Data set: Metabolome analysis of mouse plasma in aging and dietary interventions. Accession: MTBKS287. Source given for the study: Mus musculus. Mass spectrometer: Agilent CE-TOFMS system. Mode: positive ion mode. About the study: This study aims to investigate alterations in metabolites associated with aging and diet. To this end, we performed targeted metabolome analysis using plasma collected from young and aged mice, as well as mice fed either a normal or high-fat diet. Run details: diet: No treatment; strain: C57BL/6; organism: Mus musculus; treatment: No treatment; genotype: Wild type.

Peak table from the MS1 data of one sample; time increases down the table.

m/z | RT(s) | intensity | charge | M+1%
182.033 | 1905 | 3.2e3 | - | -
425.220 | 1907 | 6.9e3 | - | -
67.162 | 1909 | 3.4e3 | - | -
66.319 | 1909 | 6.8e3 | - | -
68.017 | 1909 | 4.0e3 | - | -
179.028 | 1909 | 2.6e3 | - | -
165.063 | 1911 | 4.4e3 | - | -
65.958 | 1913 | 9.4e3 | - | -
151.088 | 1913 | 4.3e3 | - | -
162.995 | 1913 | 3.4e3 | - | -
93.048 | 1913 | 2.7e3 | - | -
425.213 | 1914 | 6.7e3 | - | -
457.353 | 1915 | 3.0e3 | - | -
66.629 | 1915 | 4.4e3 | - | -
297.239 | 1915 | 2.9e3 | - | -
164.984 | 1916 | 2.9e3 | - | -
107.069 | 1917 | 3.7e3 | - | -
64.019 | 1918 | 3.6e3 | - | -
83.149 | 1918 | 2.7e3 | - | -
151.095 | 1919 | 3.6e3 | - | -
425.213 | 1920 | 6.6e3 | - | -
66.474 | 1921 | 5.5e3 | - | -
66.160 | 1922 | 1.3e4 | - | -
68.022 | 1922 | 4.1e3 | - | -
107.073 | 1922 | 4.0e3 | - | -
66.634 | 1923 | 4.6e3 | - | -
66.992 | 1924 | 3.3e3 | - | -
51.105 | 1924 | 2.6e3 | - | -
66.502 | 1925 | 4.9e3 | - | -
67.021 | 1925 | 3.3e3 | - | -
66.234 | 1927 | 8.4e3 | - | -
297.246 | 1927 | 2.6e3 | - | -
66.747 | 1927 | 4.1e3 | - | -
151.095 | 1927 | 3.8e3 | - | -
165.063 | 1929 | 5.1e3 | - | -
162.991 | 1929 | 4.5e3 | - | -
425.220 | 1929 | 6.9e3 | - | -
64.984 | 1929 | 2.7e3 | - | -
68.021 | 1931 | 4.0e3 | - | -
66.413 | 1933 | 5.9e3 | - | -
151.089 | 1934 | 4.1e3 | - | -
107.069 | 1934 | 3.9e3 | - | -
55.037 | 1935 | 1.1e4 | - | -
151.095 | 1935 | 4.0e3 | - | -
67.266 | 1935 | 2.8e3 | - | -
117.010 | 1935 | 2.7e3 | - | -
116.986 | 1936 | 4.9e3 | - | -
107.072 | 1937 | 3.7e3 | - | -
425.213 | 1938 | 6.7e3 | - | -
67.238 | 1940 | 3.1e3 | - | -
65.996 | 1941 | 9.1e3 | - | -
297.245 | 1941 | 2.8e3 | - | -
66.695 | 1941 | 4.1e3 | - | -
66.728 | 1941 | 4.0e3 | - | -
151.089 | 1941 | 4.0e3 | - | -
134.997 | 1943 | 5.8e3 | - | -
66.615 | 1943 | 4.7e3 | - | -
162.991 | 1943 | 4.5e3 | - | -
66.277 | 1946 | 7.5e3 | - | -
66.639 | 1947 | 4.8e3 | - | -
297.239 | 1947 | 2.8e3 | 1 | 27
97.171 | 1948 | 6.0e3 | - | -
93.052 | 1948 | 2.7e3 | - | -
66.427 | 1949 | 5.6e3 | - | -
67.313 | 1950 | 2.7e3 | - | -
66.253 | 1951 | 7.8e3 | - | -
66.413 | 1951 | 6.2e3 | - | -
66.333 | 1951 | 6.5e3 | - | -
65.977 | 1952 | 9.4e3 | - | -
116.996 | 1952 | 5.4e3 | - | -
66.230 | 1953 | 8.2e3 | - | -
151.088 | 1953 | 3.8e3 | - | -
66.578 | 1954 | 4.8e3 | - | -
116.986 | 1955 | 4.8e3 | - | -
134.997 | 1955 | 4.8e3 | - | -
297.239 | 1955 | 2.8e3 | - | -
68.019 | 1956 | 3.9e3 | - | -
83.149 | 1957 | 3.1e3 | - | -
66.230 | 1961 | 8.9e3 | - | -
116.996 | 1961 | 6.2e3 | - | -
67.025 | 1961 | 3.4e3 | - | -
66.380 | 1963 | 6.1e3 | - | -
151.095 | 1963 | 4.2e3 | - | -
425.220 | 1964 | 7.2e3 | - | -
67.219 | 1964 | 3.0e3 | - | -
107.069 | 1965 | 3.9e3 | - | -
116.986 | 1967 | 5.5e3 | - | -
135.002 | 1967 | 4.8e3 | - | -
68.019 | 1967 | 3.9e3 | - | -
64.019 | 1967 | 3.7e3 | - | -
66.531 | 1967 | 5.3e3 | - | -
107.073 | 1969 | 3.9e3 | - | -
151.089 | 1970 | 4.2e3 | - | -
66.615 | 1972 | 4.8e3 | - | -
457.353 | 1973 | 3.0e3 | - | -
457.346 | 1974 | 2.7e3 | - | -
65.869 | 1975 | 1.1e4 | - | -
65.921 | 1976 | 9.9e3 | - | -
134.997 | 1977 | 5.7e3 | - | -
162.991 | 1977 | 4.9e3 | - | -
66.700 | 1977 | 4.4e3 | - | -
151.095 | 1977 | 4.2e3 | - | -
66.766 | 1977 | 3.9e3 | - | -
64.016 | 1977 | 3.7e3 | - | -
66.253 | 1978 | 7.8e3 | - | -
68.998 | 1978 | 5.8e3 | - | -
68.019 | 1978 | 4.0e3 | - | -
107.069 | 1979 | 3.6e3 | - | -
66.230 | 1980 | 8.2e3 | - | -
66.385 | 1980 | 6.2e3 | - | -
66.181 | 1981 | 1.3e4 | - | -
66.418 | 1981 | 6.1e3 | - | -
55.037 | 1981 | 1.1e4 | - | -
425.213 | 1981 | 6.7e3 | - | -
66.667 | 1981 | 4.3e3 | - | -
64.019 | 1981 | 3.7e3 | - | -
107.072 | 1982 | 3.8e3 | - | -
297.239 | 1984 | 3.1e3 | - | -
67.299 | 1985 | 2.7e3 | - | -
66.917 | 1985 | 3.4e3 | - | -
165.058 | 1986 | 4.2e3 | - | -
66.568 | 1989 | 4.8e3 | - | -
67.016 | 1989 | 3.1e3 | - | -
67.026 | 1990 | 3.3e3 | - | -
116.997 | 1992 | 5.0e3 | - | -
68.020 | 1992 | 4.3e3 | - | -
164.984 | 1993 | 2.8e3 | - | -
151.095 | 1994 | 3.8e3 | - | -
65.860 | 1995 | 1.1e4 | - | -
385.291 | 1995 | 2.7e3 | - | -
107.069 | 1996 | 4.1e3 | - | -
297.245 | 1996 | 2.7e3 | - | -
66.181 | 1997 | 1.2e4 | - | -
66.253 | 1998 | 7.9e3 | - | -
66.959 | 1998 | 3.3e3 | - | -
425.213 | 1999 | 6.5e3 | - | -
55.037 | 2001 | 1.1e4 | - | -
107.072 | 2001 | 3.8e3 | - | -
83.149 | 2001 | 2.8e3 | - | -
425.220 | 2002 | 7.0e3 | - | -
151.095 | 2003 | 3.8e3 | - | -
93.019 | 2003 | 7.4e3 | - | -
162.995 | 2003 | 4.6e3 | - | -
165.063 | 2003 | 4.4e3 | - | -
116.986 | 2004 | 6.3e3 | - | -
66.385 | 2004 | 6.1e3 | - | -
67.162 | 2004 | 4.0e3 | - | -
87.081 | 2005 | 2.6e3 | - | -
66.568 | 2005 | 4.8e3 | - | -
68.015 | 2005 | 3.9e3 | - | -
67.181 | 2006 | 3.2e3 | - | -
162.990 | 2007 | 4.4e3 | - | -
66.160 | 2008 | 1.3e4 | - | -
66.333 | 2009 | 6.5e3 | - | -
51.106 | 2011 | 2.7e3 | - | -
165.059 | 2013 | 4.9e3 | - | -
66.024 | 2013 | 9.3e3 | - | -
66.974 | 2013 | 3.2e3 | - | -
116.986 | 2014 | 4.4e3 | - | -
67.219 | 2014 | 3.0e3 | - | -
66.488 | 2015 | 5.4e3 | - | -
67.181 | 2015 | 3.3e3 | - | -
67.243 | 2016 | 2.8e3 | - | -
83.149 | 2017 | 2.9e3 | - | -
97.171 | 2018 | 8.2e3 | - | -
116.997 | 2018 | 4.9e3 | - | -
385.291 | 2019 | 2.7e3 | - | -
107.072 | 2023 | 4.4e3 | - | -
267.229 | 2023 | 2.7e3 | - | -
66.181 | 2024 | 1.3e4 | - | -
134.997 | 2024 | 6.2e3 | - | -
66.024 | 2025 | 8.8e3 | - | -
66.029 | 2026 | 9.0e3 | - | -
165.063 | 2027 | 4.5e3 | - | -
151.045 | 2027 | 1.1e4 | - | -
153.036 | 2027 | 9.2e3 | - | -
135.002 | 2027 | 7.6e3 | - | -
153.007 | 2027 | 7.5e3 | - | -
162.991 | 2027 | 5.5e3 | - | -
84.962 | 2027 | 3.8e3 | - | -
151.095 | 2027 | 3.8e3 | - | -
66.597 | 2028 | 4.8e3 | - | -
68.020 | 2028 | 4.0e3 | - | -
83.149 | 2030 | 2.7e3 | - | -
67.021 | 2031 | 3.2e3 | - | -
425.213 | 2031 | 6.7e3 | - | -
67.285 | 2032 | 2.8e3 | - | -
67.219 | 2033 | 3.0e3 | - | -
153.041 | 2034 | 1.1e4 | 1 | 8
66.615 | 2034 | 4.7e3 | - | -
67.238 | 2034 | 3.1e3 | - | -
66.028 | 2035 | 8.6e3 | - | -
151.089 | 2035 | 4.4e3 | - | -
66.371 | 2036 | 6.5e3 | - | -
66.592 | 2036 | 4.8e3 | - | -
107.069 | 2036 | 3.7e3 | - | -
377.330 | 2041 | 3.4e3 | - | -
269.089 | 2043 | 1.1e4 | - | -
134.997 | 2043 | 6.0e3 | - | -
67.304 | 2043 | 2.7e3 | - | -
